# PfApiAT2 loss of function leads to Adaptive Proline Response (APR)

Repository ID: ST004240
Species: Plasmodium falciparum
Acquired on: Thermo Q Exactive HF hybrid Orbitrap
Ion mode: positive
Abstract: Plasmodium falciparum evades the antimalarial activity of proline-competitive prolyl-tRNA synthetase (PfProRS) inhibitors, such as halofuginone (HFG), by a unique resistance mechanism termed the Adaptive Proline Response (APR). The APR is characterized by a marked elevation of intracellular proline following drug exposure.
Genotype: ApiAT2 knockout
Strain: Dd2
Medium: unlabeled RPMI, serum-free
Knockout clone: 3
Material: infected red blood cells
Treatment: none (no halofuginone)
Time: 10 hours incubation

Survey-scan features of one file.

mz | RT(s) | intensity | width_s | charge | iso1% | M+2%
118.086 | 580 | 3.2e6 | 2 | - | - | -
146.165 | 580 | 2.7e6 | 2 | - | - | -
74.096 | 581 | 1.5e7 | 4 | - | - | -
146.165 | 581 | 2.7e6 | 4 | - | - | -
118.086 | 581 | 3.0e6 | 2 | - | - | -
74.096 | 581 | 1.4e7 | 1 | - | - | -
144.102 | 584 | 5.0e6 | 2 | - | - | -
118.086 | 584 | 2.8e6 | 2 | - | - | -
144.102 | 585 | 6.9e6 | 3 | 1 | 7 | -
146.165 | 586 | 3.2e6 | 5 | - | - | -
118.086 | 587 | 2.7e6 | 2 | - | - | -
72.081 | 588 | 3.9e6 | 2 | - | - | -
74.096 | 589 | 1.5e7 | 11 | - | - | -
234.181 | 589 | 1.2e7 | 5 | 1 | 11 | 1
266.115 | 592 | 8.4e6 | 5 | 1 | 6 | 6
144.047 | 592 | 7.0e6 | 5 | 1 | 6 | -
267.107 | 593 | 2.9e6 | 5 | 1 | 16 | -
265.111 | 593 | 7.2e7 | 5 | - | - | -
122.072 | 593 | 2.1e7 | 5 | 1 | 7 | -
174.160 | 594 | 4.0e6 | 8 | 1 | 10 | -
74.096 | 595 | 1.5e7 | 3 | - | - | -
188.175 | 596 | 3.7e7 | 7 | 1 | 9 | -
203.150 | 597 | 9.4e6 | 5 | 1 | 8 | -
74.096 | 599 | 1.4e7 | 1 | - | - | -
74.096 | 603 | 1.5e7 | 3 | - | - | -
74.096 | 604 | 1.4e7 | 1 | - | - | -
241.154 | 606 | 8.4e6 | 26 | 1 | 13 | 1
146.165 | 606 | 3.7e6 | 18 | - | - | -
130.159 | 609 | 7.1e6 | 57 | - | - | -
74.096 | 610 | 1.5e7 | 3 | 1 | 5 | -
74.096 | 613 | 1.5e7 | 2 | - | - | -
74.096 | 614 | 1.5e7 | 2 | - | - | -
74.096 | 616 | 1.4e7 | 2 | - | - | -
244.165 | 617 | 7.7e6 | 4 | 1 | 12 | 1
74.096 | 618 | 1.4e7 | 3 | - | - | -
74.096 | 620 | 1.4e7 | 1 | - | - | -
74.096 | 623 | 1.5e7 | 2 | 1 | 4 | -
146.165 | 623 | 4.4e6 | 17 | - | - | -
399.144 | 623 | 3.3e6 | 7 | 1 | 17 | -
74.096 | 625 | 1.5e7 | 5 | - | - | -
187.225 | 626 | 1.0e7 | 60 | - | - | -
146.165 | 626 | 4.9e6 | 4 | - | - | -
229.154 | 628 | 5.8e6 | 5 | 1 | 12 | -
74.096 | 630 | 1.5e7 | 3 | 1 | 5 | -
198.123 | 630 | 1.1e7 | 5 | 1 | 9 | -
74.096 | 632 | 1.5e7 | 1 | - | - | -
113.107 | 633 | 3.5e6 | 1 | - | - | -
113.107 | 635 | 4.7e6 | 2 | 1 | 5 | -
74.096 | 635 | 1.4e7 | 3 | - | - | -
74.096 | 636 | 1.5e7 | 2 | - | - | -
258.110 | 637 | 4.2e7 | 5 | 1 | 9 | 1
280.091 | 637 | 3.5e6 | 4 | 1 | 8 | 2
104.107 | 637 | 3.0e6 | 5 | - | - | -
158.027 | 637 | 8.1e6 | 74 | - | - | -
72.081 | 639 | 9.8e6 | 2 | 1 | 4 | -
146.165 | 640 | 4.4e8 | 3 | 1 | 8 | -
112.112 | 640 | 1.0e7 | 3 | 1 | 8 | -
129.139 | 640 | 4.3e7 | 10 | 1 | 8 | -
72.081 | 640 | 1.1e7 | 6 | - | - | -
147.162 | 641 | 5.1e6 | 10 | 1 | 10 | -
168.147 | 641 | 3.1e6 | 8 | 1 | 7 | -
74.096 | 641 | 1.1e7 | 2 | - | - | -
158.027 | 642 | 7.9e6 | 2 | - | - | -
130.142 | 643 | 3.0e6 | 5 | - | - | -
146.160 | 643 | 4.6e6 | 4 | - | - | -
130.159 | 643 | 5.1e6 | 5 | - | - | -
74.096 | 645 | 1.2e7 | 5 | - | - | -
74.096 | 646 | 1.2e7 | 1 | - | - | -
72.081 | 646 | 6.1e6 | 2 | - | - | -
158.027 | 647 | 7.8e6 | 3 | - | - | -
146.165 | 648 | 2.2e8 | 3 | - | - | -
158.027 | 649 | 7.8e6 | 3 | - | - | -
112.112 | 650 | 4.3e6 | 5 | - | - | -
147.168 | 650 | 1.5e7 | 1 | - | - | -
147.168 | 650 | 1.3e7 | 2 | - | - | -
158.027 | 651 | 7.8e6 | 6 | - | - | -
74.096 | 653 | 1.3e7 | 2 | - | - | -
74.096 | 654 | 1.4e7 | 2 | - | - | -
146.165 | 655 | 1.5e8 | 13 | - | - | -
130.159 | 655 | 6.3e6 | 21 | - | - | -
112.112 | 655 | 3.3e6 | 10 | - | - | -
74.096 | 656 | 1.6e7 | 3 | - | - | -
321.700 | 658 | 4.5e6 | 4 | 2 | 36 | -
74.096 | 660 | 1.4e7 | 3 | - | - | -
246.181 | 660 | 5.0e6 | 5 | 1 | 13 | -
72.081 | 661 | 3.0e6 | 3 | - | - | -
74.096 | 661 | 1.3e7 | 2 | - | - | -
72.081 | 662 | 2.7e6 | 1 | - | - | -
158.027 | 663 | 8.2e6 | 12 | - | - | -
72.081 | 664 | 2.7e6 | 4 | - | - | -
239.106 | 665 | 4.5e6 | 1 | - | - | -
146.165 | 669 | 8.8e7 | 13 | - | - | -
74.096 | 669 | 1.2e7 | 6 | - | - | -
158.027 | 671 | 8.2e6 | 4 | - | - | -
242.641 | 673 | 9.0e6 | 7 | 2 | 22 | -
389.120 | 673 | 4.0e6 | 11 | 1 | 11 | -
184.073 | 673 | 3.6e8 | 16 | 1 | 6 | 1
367.138 | 673 | 1.6e7 | 10 | 1 | 11 | 2
206.055 | 673 | 1.6e7 | 16 | 1 | 5 | -
74.096 | 676 | 1.0e7 | 4 | - | - | -
74.096 | 680 | 1.1e7 | 3 | - | - | -
74.096 | 682 | 1.1e7 | 2 | - | - | -
146.165 | 684 | 7.7e7 | 21 | - | - | -
74.096 | 684 | 1.2e7 | 7 | - | - | -
198.185 | 684 | 2.8e6 | 497 | - | - | -
189.159 | 687 | 6.8e7 | 6 | 1 | 10 | -
74.096 | 690 | 1.2e7 | 2 | - | - | -
130.159 | 690 | 5.9e6 | 11 | - | - | -
74.096 | 692 | 1.2e7 | 2 | - | - | -
74.096 | 695 | 1.4e7 | 2 | - | - | -
187.225 | 695 | 1.0e7 | 59 | - | - | -
74.096 | 697 | 1.3e7 | 2 | - | - | -
158.027 | 699 | 8.2e6 | 30 | - | - | -
179.128 | 700 | 3.8e7 | 6 | 2 | 19 | -
357.249 | 700 | 1.9e7 | 6 | 1 | 18 | -
74.096 | 702 | 1.4e7 | 4 | - | - | -
146.165 | 704 | 6.7e7 | 7 | - | - | -
74.096 | 704 | 1.4e7 | 4 | - | - | -
74.096 | 710 | 1.3e7 | 3 | - | - | -
74.096 | 713 | 1.4e7 | 3 | - | - | -
147.168 | 715 | 4.6e6 | 4 | - | - | -
146.165 | 715 | 5.7e7 | 3 | - | - | -
74.096 | 716 | 1.3e7 | 2 | - | - | -
369.249 | 716 | 4.3e6 | 7 | - | - | -
74.096 | 717 | 1.4e7 | 2 | - | - | -
185.128 | 717 | 8.7e6 | 7 | 2 | 21 | -
74.096 | 718 | 1.3e7 | 2 | - | - | -
147.168 | 719 | 4.3e6 | 2 | - | - | -
74.096 | 720 | 1.3e7 | 1 | - | - | -
147.168 | 720 | 4.1e6 | 2 | - | - | -
146.165 | 727 | 5.6e7 | 56 | - | - | -
74.096 | 727 | 1.5e7 | 4 | - | - | -
74.096 | 730 | 1.3e7 | 2 | 1 | 5 | -
74.096 | 731 | 1.2e7 | 2 | - | - | -
74.096 | 734 | 1.2e7 | 1 | - | - | -
74.096 | 739 | 1.4e7 | 6 | 1 | 5 | -
74.096 | 742 | 1.4e7 | 1 | - | - | -
74.096 | 748 | 1.3e7 | 2 | - | - | -
74.096 | 752 | 1.5e7 | 3 | 1 | 5 | -
216.085 | 756 | 2.9e6 | 456 | - | - | -
74.096 | 757 | 1.3e7 | 1 | - | - | -
74.096 | 758 | 1.4e7 | 3 | - | - | -
74.096 | 760 | 1.4e7 | 2 | - | - | -
74.096 | 761 | 1.3e7 | 1 | - | - | -
74.096 | 762 | 1.2e7 | 2 | - | - | -
74.096 | 766 | 1.2e7 | 1 | - | - | -
74.096 | 770 | 1.2e7 | 1 | - | - | -
74.096 | 771 | 1.2e7 | 2 | 1 | 5 | -
158.027 | 771 | 8.7e6 | 67 | - | - | -
74.096 | 773 | 1.1e7 | 1 | - | - | -
74.096 | 775 | 1.3e7 | 4 | - | - | -
74.096 | 781 | 1.3e7 | 5 | - | - | -
74.096 | 788 | 1.4e7 | 4 | - | - | -
147.168 | 790 | 2.8e6 | 1 | - | - | -
74.096 | 791 | 1.2e7 | 1 | - | - | -
146.165 | 792 | 3.9e7 | 34 | - | - | -
74.096 | 792 | 1.3e7 | 3 | 1 | 5 | -
74.096 | 799 | 1.4e7 | 2 | - | - | -
74.096 | 800 | 1.2e7 | 1 | - | - | -
74.096 | 801 | 1.3e7 | 3 | - | - | -
74.096 | 802 | 1.2e7 | 1 | 1 | 0 | -
129.139 | 803 | 3.0e6 | 2 | - | - | -
74.096 | 803 | 1.4e7 | 2 | 1 | 0 | -
214.089 | 805 | 6.4e7 | 496 | - | - | -
74.096 | 807 | 1.3e7 | 1 | 1 | 5 | -
187.225 | 807 | 1.1e7 | 134 | - | - | -
186.221 | 809 | 8.5e7 | 331 | - | - | -
130.159 | 809 | 7.6e6 | 143 | - | - | -
74.096 | 810 | 1.3e7 | 2 | - | - | -
74.096 | 812 | 1.2e7 | 2 | - | - | -
74.096 | 815 | 1.3e7 | 5 | 1 | 4 | -
74.096 | 818 | 1.2e7 | 1 | - | - | -
74.096 | 821 | 1.3e7 | 2 | - | - | -
146.165 | 826 | 3.0e7 | 9 | - | - | -
74.096 | 826 | 1.3e7 | 4 | - | - | -
74.096 | 828 | 1.3e7 | 3 | 1 | 5 | -
74.096 | 830 | 1.1e7 | 1 | - | - | -
74.096 | 833 | 1.0e7 | 7 | - | - | -
757.248 | 847 | 2.7e6 | 12 | - | - | -
757.298 | 847 | 2.8e6 | 6 | - | - | -
158.027 | 855 | 6.8e6 | 2 | - | - | -
130.159 | 861 | 3.4e6 | 4 | - | - | -
130.159 | 863 | 3.5e6 | 3 | - | - | -
74.096 | 863 | 6.9e6 | 1 | - | - | -
74.096 | 864 | 6.9e6 | 1 | - | - | -
146.165 | 864 | 6.6e6 | 22 | - | - | -
146.165 | 867 | 7.5e6 | 3 | - | - | -
74.096 | 868 | 8.0e6 | 6 | - | - | -
130.159 | 868 | 4.1e6 | 7 | - | - | -
74.096 | 872 | 8.0e6 | 3 | - | - | -
74.096 | 874 | 8.4e6 | 2 | - | - | -
130.159 | 878 | 4.4e6 | 8 | - | - | -
74.096 | 879 | 8.5e6 | 6 | - | - | -
74.096 | 881 | 8.5e6 | 2 | - | - | -
74.096 | 886 | 9.4e6 | 4 | - | - | -
74.096 | 887 | 9.3e6 | 2 | - | - | -
74.096 | 890 | 1.0e7 | 4 | - | - | -
74.096 | 892 | 1.1e7 | 3 | - | - | -
74.096 | 895 | 9.4e6 | 1 | - | - | -
74.096 | 896 | 1.0e7 | 2 | - | - | -
